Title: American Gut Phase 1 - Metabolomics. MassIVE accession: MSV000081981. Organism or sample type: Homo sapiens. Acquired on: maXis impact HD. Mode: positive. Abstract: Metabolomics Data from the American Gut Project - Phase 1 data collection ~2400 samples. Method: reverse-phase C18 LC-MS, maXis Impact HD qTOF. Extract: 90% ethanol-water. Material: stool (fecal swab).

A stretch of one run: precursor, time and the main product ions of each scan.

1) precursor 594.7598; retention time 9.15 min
[117.0896,999]
[175.1339,697]
[233.1767,391]
[186.1220,367]
[81.0301,280]
[215.1466,226]
[118.0940,219]
[310.3100,202]
[311.3024,199]
[291.2197,192]
[244.1660,162]
[157.1017,148]
[591.4005,135]
[115.0726,125]
[312.2924,123]
[371.2519,123]
[417.7958,121]
[367.2712,113]
[145.0843,103]
[204.1576,96]
[273.1845,96]
[195.8041,91]
[86.8697,89]
[327.3341,89]
[146.1101,86]
[176.1360,86]
[243.1760,86]
[291.7265,84]

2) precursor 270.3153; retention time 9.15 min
[270.3164,999]
[268.2564,103]
[150.1249,70]
[144.0820,65]
[99.1183,60]
[243.2459,60]
[188.1179,55]
[83.0834,53]
[227.2564,45]

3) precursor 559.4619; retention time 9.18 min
[227.2002,999]
[124.0860,204]
[228.2064,125]
[255.2322,65]
[282.2821,62]
[199.1690,56]

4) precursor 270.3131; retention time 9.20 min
[270.3144,999]
[230.1423,130]
[251.1602,81]
[209.1512,71]
[164.9302,39]

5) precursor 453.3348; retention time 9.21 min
[453.3381,999]
[187.0398,602]
[98.9839,362]
[188.0376,166]
[330.1602,110]
[137.0329,104]
[186.9995,101]
[451.3842,83]
[116.9441,74]
[189.0842,71]
[439.3587,71]
[377.2146,65]
[448.4715,62]
[120.9646,59]
[451.2135,59]
[411.2721,56]
[205.0439,53]

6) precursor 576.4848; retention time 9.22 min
[227.2013,999]
[283.2647,380]
[576.4877,287]
[171.1382,261]
[255.2284,209]
[228.2054,161]
[573.3660,92]
[574.9055,70]
[559.4623,69]
[256.2339,61]
[199.1738,59]
[284.2707,59]
[140.0762,54]
[297.2854,52]
[234.1824,47]
[377.3080,44]
[179.1839,42]

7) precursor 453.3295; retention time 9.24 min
[453.3339,999]
[187.0378,501]
[98.9847,137]
[205.0505,117]
[211.0397,106]
[409.3563,100]
[324.3221,96]
[204.9827,89]
[155.0854,86]
[436.4226,86]
[333.1680,82]
[283.2643,79]
[402.3493,76]
[450.2073,76]
[434.1099,69]
[451.3795,69]
[435.3533,62]
[451.2327,62]
[450.3926,55]

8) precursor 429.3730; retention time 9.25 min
[427.3013,999]
[429.3761,944]
[165.0912,665]
[205.1205,348]
[137.0606,193]
[179.0690,183]
[166.0989,172]
[167.0710,162]
[177.0931,152]
[261.1838,134]
[207.1275,131]
[337.3343,131]
[191.1068,117]
[135.0444,110]
[165.0594,110]
[401.3393,110]
[131.0835,103]
[219.1184,100]
[311.2912,100]
[106.0479,96]
[203.1063,96]
[90.9730,93]
[267.1528,93]
[161.0601,90]
[161.0975,90]
[139.1502,86]
[179.1099,86]
[181.0865,86]

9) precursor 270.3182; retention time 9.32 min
[270.3143,999]
[221.2285,58]
[227.2589,54]
[161.1056,37]
[175.1468,37]
[218.7509,36]
[214.0450,34]
[230.1369,34]
[212.2145,33]
[225.1389,30]

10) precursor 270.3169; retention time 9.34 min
[270.3149,999]
[85.1006,48]
[148.0877,44]
[268.2578,41]
[231.1250,36]
[251.1688,26]

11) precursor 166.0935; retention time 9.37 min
[166.0967,999]
[124.0875,667]
[84.0454,75]
[120.0795,48]
[149.0731,39]
[125.0756,33]

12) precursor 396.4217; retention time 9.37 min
[396.4205,999]
[394.3283,123]
[197.1576,105]
[133.0858,93]
[228.2366,87]
[269.2576,81]
[312.1327,78]
[379.2916,78]
[377.3037,60]

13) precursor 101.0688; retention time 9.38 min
[101.0715,999]
[100.0741,158]
[100.0946,71]
[101.1105,47]

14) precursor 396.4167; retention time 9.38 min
[396.4189,999]
[116.1077,56]
[394.2164,43]
[87.9777,42]
[148.0151,42]
[228.2299,35]
[380.3183,35]
[151.0022,33]
[210.1026,33]
[394.6898,30]
[201.2045,26]
[273.1346,25]
[363.2785,25]
[177.1629,24]
[252.2682,23]
[394.2599,23]
[377.3169,22]
[214.2510,21]
[184.8924,18]

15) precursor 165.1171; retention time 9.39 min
[124.0852,999]
[148.0874,145]
[83.0606,122]
[147.8364,112]
[84.0430,99]
[148.0493,76]

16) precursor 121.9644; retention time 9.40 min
[121.9657,999]
[94.0651,222]

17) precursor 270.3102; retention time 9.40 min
[126.9316,999]
[259.9634,999]
[85.1014,962]
[254.2525,888]
[268.7966,888]
[147.0617,851]
[227.2597,629]

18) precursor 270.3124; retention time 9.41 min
[270.3156,999]
[101.0712,44]
[198.2291,35]
[118.0877,33]
[230.1399,30]
[124.0852,28]
[255.2523,25]

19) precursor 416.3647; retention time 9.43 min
[151.0756,999]
[416.3677,744]
[119.0841,184]
[150.0651,156]
[165.1007,150]
[152.0744,136]
[201.1261,122]
[177.0928,119]
[373.3246,105]
[104.0213,102]
[313.2176,95]
[121.0935,92]
[155.0060,88]
[175.1552,88]
[192.1144,88]
[191.1070,85]
[162.9968,82]
[81.0611,78]
[354.1892,75]
[414.3802,75]
[83.0819,71]
[120.0896,68]
[124.0874,61]
[402.3507,54]
[414.3313,54]

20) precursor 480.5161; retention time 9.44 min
[480.5143,999]
[98.9844,231]
[256.2681,109]
[111.1142,68]
[239.1429,62]
[167.0792,60]
[156.1821,51]
[241.2109,51]
[283.1790,49]
[124.9381,45]
[439.3957,43]
[461.4812,43]
[379.1831,39]
[247.0255,37]
[346.2599,37]
[116.9960,31]
[311.1351,31]

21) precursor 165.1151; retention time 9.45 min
[124.0877,999]
[165.1140,985]
[125.0715,370]
[84.0419,251]
[147.0917,245]
[148.0820,245]
[107.9691,230]
[123.0774,196]
[147.0537,161]

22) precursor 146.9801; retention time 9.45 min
[123.9644,999]
[146.9808,420]
[133.9586,220]
[104.0460,127]
[121.9673,61]
[87.0178,45]

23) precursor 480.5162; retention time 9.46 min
[480.5105,999]
[465.3836,69]
[98.9831,59]
[133.0847,43]
[437.3464,40]
[267.1695,32]
[117.0917,29]
[283.1225,28]
[226.2116,24]
[284.2871,24]
[140.0670,22]
[436.3555,20]
[254.0492,18]
[318.8407,18]
[312.1477,17]
[435.3422,17]
[301.8297,15]
[104.0051,13]
[217.1874,13]
[116.9927,13]

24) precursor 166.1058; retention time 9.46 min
[124.0870,999]
[125.0860,87]
[82.0658,52]
[121.0686,43]
[111.0903,40]

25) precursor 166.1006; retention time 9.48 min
[124.0857,999]
[122.0754,58]

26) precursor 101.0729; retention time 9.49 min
[101.0703,999]
[100.0738,214]
[100.9480,91]
[100.1121,59]

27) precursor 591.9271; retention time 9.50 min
[589.4350,999]
[227.1992,403]
[589.3674,353]
[310.3152,311]
[359.2444,302]
[272.1988,285]
[171.1382,252]
[109.1031,243]
[534.3943,235]
[351.2391,227]
[371.2414,227]
[302.2032,218]
[327.3318,218]
[588.5386,218]
[165.0914,210]
[334.2527,210]
[588.9320,210]
[224.1201,201]
[305.2233,201]
[309.2859,193]
[469.4133,193]
[212.1726,185]
[267.9975,185]
[299.7271,185]
[419.2335,185]
[534.3077,185]
[588.8944,185]
[243.1211,176]

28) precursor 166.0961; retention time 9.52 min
[166.0970,999]
[124.0875,739]
[125.0819,71]

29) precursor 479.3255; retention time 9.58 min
[479.3203,999]
[98.9827,670]
[267.1736,222]
[311.1392,175]
[116.9931,166]
[256.2649,120]
[435.3639,77]
[286.1905,70]
[466.4043,68]
[167.0721,64]
[335.8047,62]
[330.9954,60]
[363.1536,58]
[465.3798,58]
[124.9378,55]
[242.2841,55]
[303.2308,55]
[465.7088,55]
[436.3419,53]
[228.2331,51]
[209.0116,49]
[157.1240,47]
[158.1524,47]
[90.9758,43]
[164.9176,41]
[283.1754,41]
[431.3503,41]
[142.9472,38]

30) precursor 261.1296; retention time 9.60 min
[261.1320,999]
[219.1254,63]
[99.0817,53]
[161.0993,53]
[175.0639,53]
[90.9769,51]
[158.0747,35]
[245.0855,35]

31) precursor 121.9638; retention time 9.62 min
[121.9650,999]
[122.0933,147]
[122.0716,55]

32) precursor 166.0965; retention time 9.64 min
[124.0870,999]
[166.0974,675]
[148.0845,88]
[125.0875,77]
[84.0415,73]
[125.0693,67]
[126.0658,54]
[113.1088,50]
[82.0265,44]

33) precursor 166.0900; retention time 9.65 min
[124.0864,999]
[125.0699,231]
[148.0880,206]
[123.8631,121]
[125.0898,58]
[147.0913,48]

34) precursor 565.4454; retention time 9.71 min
[565.4448,999]
[563.3774,67]
[562.3235,65]
[282.2786,64]
[310.2470,40]
[310.3067,34]
[562.5071,33]
[170.0379,31]
[492.0514,31]
[309.3294,30]
[562.3698,26]
[563.3300,26]
[101.0966,24]
[175.1288,23]
[507.2688,23]
[83.0839,22]
[157.1223,22]
[199.0601,22]
[285.2637,22]
[184.1699,21]
[255.2228,21]
[285.2968,21]
[326.2710,21]
[326.7764,21]
[526.2775,21]
[547.5261,21]
[302.3051,20]
[283.2650,19]

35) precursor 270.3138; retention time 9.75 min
[270.3161,999]
[182.1508,47]
[240.1301,41]
[253.1062,40]

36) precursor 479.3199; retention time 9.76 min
[479.3252,999]
[98.9832,391]
[311.1387,121]
[435.3534,85]
[449.2640,63]
[124.9352,49]
[285.3120,48]
[101.0693,46]
[401.3670,46]
[476.3003,43]
[267.1603,39]
[224.8830,37]
[361.3160,36]
[432.3493,36]
[436.3582,34]
[477.2695,34]
[133.0961,31]
[422.1805,29]
[436.9718,29]
[315.8040,27]

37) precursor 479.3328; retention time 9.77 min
[98.9834,999]
[311.1361,363]
[141.0676,336]
[435.3261,309]
[116.9939,254]
[267.1754,254]
[369.0929,236]
[87.0432,218]
[346.2393,200]
[379.3378,163]
[438.9572,163]
[477.0542,163]
[436.3776,154]
[477.2294,154]

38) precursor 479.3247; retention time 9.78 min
[479.3264,999]
[98.9840,300]
[436.3632,75]
[435.3605,58]
[431.3484,52]
[142.9464,43]
[381.3136,37]
[191.0955,33]
[286.0589,33]
[181.9455,31]
[159.1202,30]
[231.1392,30]
[228.2340,29]
[282.9394,29]
[438.9756,28]
[439.3193,27]
[242.2519,24]
[408.9883,23]
[87.0446,22]
[172.0831,22]
[233.9941,22]
[460.2996,22]
[477.3242,22]
[270.1467,21]
[465.3803,21]
[101.0708,20]
[476.4050,20]
[177.1078,19]

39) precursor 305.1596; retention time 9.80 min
[305.1553,999]
[190.0176,149]
[212.2367,93]
[303.1364,89]
[138.9053,76]
[91.0539,69]
[222.1019,67]
[278.9185,62]
[219.1030,60]
[203.2103,51]
[199.1705,40]

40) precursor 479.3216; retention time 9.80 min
[479.3247,999]
[98.9835,186]
[124.9354,70]
[140.0392,64]
[435.3633,64]
[311.1334,58]
[181.1048,45]
[437.0272,45]
[113.1326,39]
[414.3364,36]
[91.0523,34]
[268.1766,31]
[436.3638,31]
[309.1170,30]
[172.9809,28]
[221.1156,27]
[267.1661,24]

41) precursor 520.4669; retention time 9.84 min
[520.4745,999]
[479.3257,710]
[517.3322,292]
[517.3665,280]
[480.3427,150]
[346.3095,141]
[474.4709,133]
[152.0652,103]
[484.8471,103]
[422.9806,94]
[518.3737,91]
[224.8752,88]
[350.9286,85]
[170.0327,82]
[281.2957,82]
[268.2652,77]
[423.1177,77]
[140.0644,74]
[226.9493,74]
[454.2337,71]
[81.0703,65]
[304.9818,65]
[124.9382,62]
[151.1105,62]
[462.9605,62]
[475.4577,62]
[298.3461,59]
[475.4269,56]

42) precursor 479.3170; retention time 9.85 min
[479.3232,999]
[98.9819,106]
[124.9351,85]
[311.1334,66]
[157.0996,50]
[177.1098,46]
[226.0604,46]
[476.3201,46]
[307.0638,43]
[368.8730,41]
[311.1004,39]
[90.9731,28]
[477.3250,28]
[405.1709,27]
[435.3621,27]
[461.2404,25]

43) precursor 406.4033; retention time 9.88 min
[406.4018,999]
[267.1014,79]
[349.1936,79]
[195.1255,74]
[168.0395,60]
[336.0541,60]
[387.2415,52]
[286.0935,38]

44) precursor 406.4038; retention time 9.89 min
[406.4031,999]
[84.0447,139]
[247.1794,90]
[268.0729,81]
[362.2872,81]
[349.2045,78]
[389.4046,72]
[237.1116,69]
[123.9423,64]
[391.1888,55]
[223.9456,52]

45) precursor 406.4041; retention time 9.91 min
[406.4035,999]
[95.0877,103]
[99.1165,97]
[190.0235,94]
[358.3219,88]
[281.3126,73]
[210.0687,61]
[246.2435,58]
[268.9844,55]

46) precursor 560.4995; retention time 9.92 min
[560.5070,999]
[479.3192,149]
[515.3206,129]
[158.9662,126]
[82.9427,97]
[557.8744,97]
[310.2983,88]
[176.0773,73]
[323.0198,73]
[435.2245,73]
[536.3665,70]
[124.0842,67]
[460.3492,64]
[474.0147,64]
[557.3553,64]
[245.0744,62]
[333.2729,62]
[513.3345,62]
[282.2835,59]
[469.2968,59]
[381.2541,56]
[429.3533,56]
[199.1494,53]
[558.3641,53]
[558.7881,53]
[239.2371,50]

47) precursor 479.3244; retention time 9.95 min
[479.3201,999]
[124.9352,144]
[311.1341,126]
[98.9859,74]
[465.3789,66]
[450.2448,49]
[477.4266,49]
[175.9493,43]
[226.9447,43]
[361.8539,43]
[174.9320,41]
[271.0283,39]
[312.1297,37]
[473.0658,37]
[283.1880,35]
[267.1697,33]
[420.4641,33]

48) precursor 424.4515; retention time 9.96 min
[424.4533,999]
[256.2575,123]
[195.1204,113]
[200.1980,97]
[131.0675,82]
[367.1642,72]
[381.1939,68]
[211.0560,63]
[258.9998,51]
[149.0942,48]
[298.3000,46]
[363.1808,43]

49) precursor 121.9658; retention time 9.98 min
[121.9651,999]
[122.0725,82]
[122.0963,41]

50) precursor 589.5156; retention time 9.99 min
[589.5206,999]
[587.4119,423]
[587.5521,409]
[586.4874,127]
[587.4897,102]
[114.0729,85]
[522.9859,85]
[265.2344,82]
[510.9652,82]
[447.2824,79]
[586.9245,73]
[525.0202,71]
[182.1997,68]
[293.2818,68]
[586.5774,68]
[239.1470,65]
[306.2467,59]
[354.9633,56]
[550.9969,56]
[575.5363,56]
[586.8850,54]
[147.0141,51]
[587.2661,48]
[301.8175,45]
[543.3076,45]

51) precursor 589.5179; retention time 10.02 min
[589.5101,999]
[587.4086,354]
[587.5429,231]
[586.9009,174]
[587.4914,140]
[586.4025,125]
[265.2520,110]
[586.4395,83]
[587.9093,74]
[149.1345,66]
[170.0335,62]
[305.2561,57]
[311.2952,55]
[586.4854,55]
[324.2567,53]
[362.9943,53]
[215.1427,51]
[586.0399,51]
[265.1268,49]
[293.2713,49]
[305.2386,49]
[381.0088,49]
[512.4786,49]
[81.0707,47]
[536.3581,47]
[548.9772,45]
[351.0092,42]
[283.2605,40]
